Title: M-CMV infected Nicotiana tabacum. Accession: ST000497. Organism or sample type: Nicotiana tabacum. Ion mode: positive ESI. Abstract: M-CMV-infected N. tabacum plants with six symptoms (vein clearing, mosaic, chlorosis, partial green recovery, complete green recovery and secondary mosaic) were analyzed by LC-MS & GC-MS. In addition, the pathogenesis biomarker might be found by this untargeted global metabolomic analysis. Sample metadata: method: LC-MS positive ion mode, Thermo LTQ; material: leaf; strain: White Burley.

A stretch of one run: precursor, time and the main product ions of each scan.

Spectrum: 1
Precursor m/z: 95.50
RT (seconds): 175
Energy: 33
m/z        Int.
=====================
94.90      100
95.97      79

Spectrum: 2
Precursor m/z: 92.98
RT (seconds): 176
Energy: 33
m/z        Int.
=====================
60.92      6
74.81      2
93.01      100

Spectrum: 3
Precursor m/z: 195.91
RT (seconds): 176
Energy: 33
m/z        Int.
=====================
163.04     16
163.94     100
177.09     6
178.13     5
181.87     4

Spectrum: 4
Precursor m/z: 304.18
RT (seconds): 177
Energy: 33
m/z        Int.
=====================
199.02     20
285.52     7
286.36     22
287.02     100

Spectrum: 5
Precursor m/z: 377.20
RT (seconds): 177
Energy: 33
m/z        Int.
=====================
243.01     100
244.09     14
359.32     18

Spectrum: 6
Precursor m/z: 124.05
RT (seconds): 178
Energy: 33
m/z        Int.
=====================
67.90      3
96.03      3
106.08     10
106.95     38
124.00     100

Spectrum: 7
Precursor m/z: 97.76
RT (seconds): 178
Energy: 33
m/z        Int.
=====================
69.00      2
97.99      100

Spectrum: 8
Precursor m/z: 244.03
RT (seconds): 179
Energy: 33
m/z        Int.
=====================
197.96     100
227.01     10

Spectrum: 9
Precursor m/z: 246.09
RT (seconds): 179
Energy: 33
m/z        Int.
=====================
199.23     15
200.04     100
201.13     7
229.04     12

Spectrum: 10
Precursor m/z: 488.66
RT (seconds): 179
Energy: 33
m/z        Int.
=====================
198.01     16
200.13     6
243.92     100
245.01     19
245.93     30

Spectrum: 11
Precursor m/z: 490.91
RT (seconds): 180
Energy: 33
m/z        Int.
=====================
163.09     5
198.01     6
199.09     7
199.96     17
200.98     6
244.03     41
244.93     38
245.97     100
247.05     38
317.29     15

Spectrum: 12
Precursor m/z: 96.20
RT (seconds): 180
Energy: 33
m/z        Int.
=====================
79.06      2
95.92      100

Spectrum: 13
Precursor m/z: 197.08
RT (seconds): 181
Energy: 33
m/z        Int.
=====================
119.00     4
151.02     6
163.89     8
178.02     47
178.95     100

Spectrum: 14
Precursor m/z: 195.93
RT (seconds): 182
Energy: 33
m/z        Int.
=====================
149.96     7
164.01     6
177.95     100

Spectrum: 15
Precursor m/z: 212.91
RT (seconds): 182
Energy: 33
m/z        Int.
=====================
84.01      8
120.06     10
127.90     20
153.23     9
154.02     94
177.03     26
180.03     10
181.11     47
184.24     7
185.16     8
194.04     30
195.04     100
195.99     15
196.95     27

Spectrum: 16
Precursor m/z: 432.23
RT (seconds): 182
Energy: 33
m/z        Int.
=====================
198.09     5
216.08     10
234.07     54
252.07     47
269.96     44
414.31     8
415.30     100

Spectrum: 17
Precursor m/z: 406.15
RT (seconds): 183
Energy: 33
m/z        Int.
=====================
151.17     4
167.17     5
209.10     100
227.02     37
374.29     52
375.40     8
389.05     4

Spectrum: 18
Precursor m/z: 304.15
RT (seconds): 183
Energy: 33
m/z        Int.
=====================
199.19     17
286.88     100

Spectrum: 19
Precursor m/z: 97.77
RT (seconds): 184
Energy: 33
m/z        Int.
=====================
54.83      2
69.00      2
97.95      100

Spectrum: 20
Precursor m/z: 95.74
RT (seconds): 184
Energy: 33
m/z        Int.
=====================
94.95      80
95.86      100

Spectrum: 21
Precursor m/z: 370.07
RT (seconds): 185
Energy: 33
m/z        Int.
=====================
159.02     4
177.03     18
327.51     5
335.13     100
352.88     52

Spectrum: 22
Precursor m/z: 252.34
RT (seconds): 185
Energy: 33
m/z        Int.
=====================
108.04     7
109.99     100
111.02     8
122.02     8
122.98     47
123.96     25
224.23     22
233.07     7
234.28     19
235.17     10
252.35     4

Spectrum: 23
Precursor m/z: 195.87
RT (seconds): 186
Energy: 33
m/z        Int.
=====================
163.23     26
163.93     100
177.07     6
177.97     7
181.70     7

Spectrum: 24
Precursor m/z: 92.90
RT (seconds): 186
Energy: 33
m/z        Int.
=====================
60.89      4
61.81      2
65.02      1
73.98      2
74.95      3
92.87      100

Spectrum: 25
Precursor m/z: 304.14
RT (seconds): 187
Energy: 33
m/z        Int.
=====================
199.21     17
248.30     4
285.37     6
286.35     26
287.03     100

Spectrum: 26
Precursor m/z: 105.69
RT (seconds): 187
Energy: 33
m/z        Int.
=====================
60.06      3
72.82      3
76.94      2
87.97      10
89.02      4
105.92     100

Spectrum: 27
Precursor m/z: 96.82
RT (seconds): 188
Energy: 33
m/z        Int.
=====================
54.97      1
68.94      1
96.82      100

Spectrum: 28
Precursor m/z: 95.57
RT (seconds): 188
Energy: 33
m/z        Int.
=====================
94.91      100
95.89      99

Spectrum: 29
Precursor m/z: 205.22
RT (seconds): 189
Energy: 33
m/z        Int.
=====================
149.05     5
169.17     13
169.99     32
174.08     4
186.19     51
187.15     100
188.13     8

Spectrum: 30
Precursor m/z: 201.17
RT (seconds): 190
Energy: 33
m/z        Int.
=====================
183.08     4
184.19     100
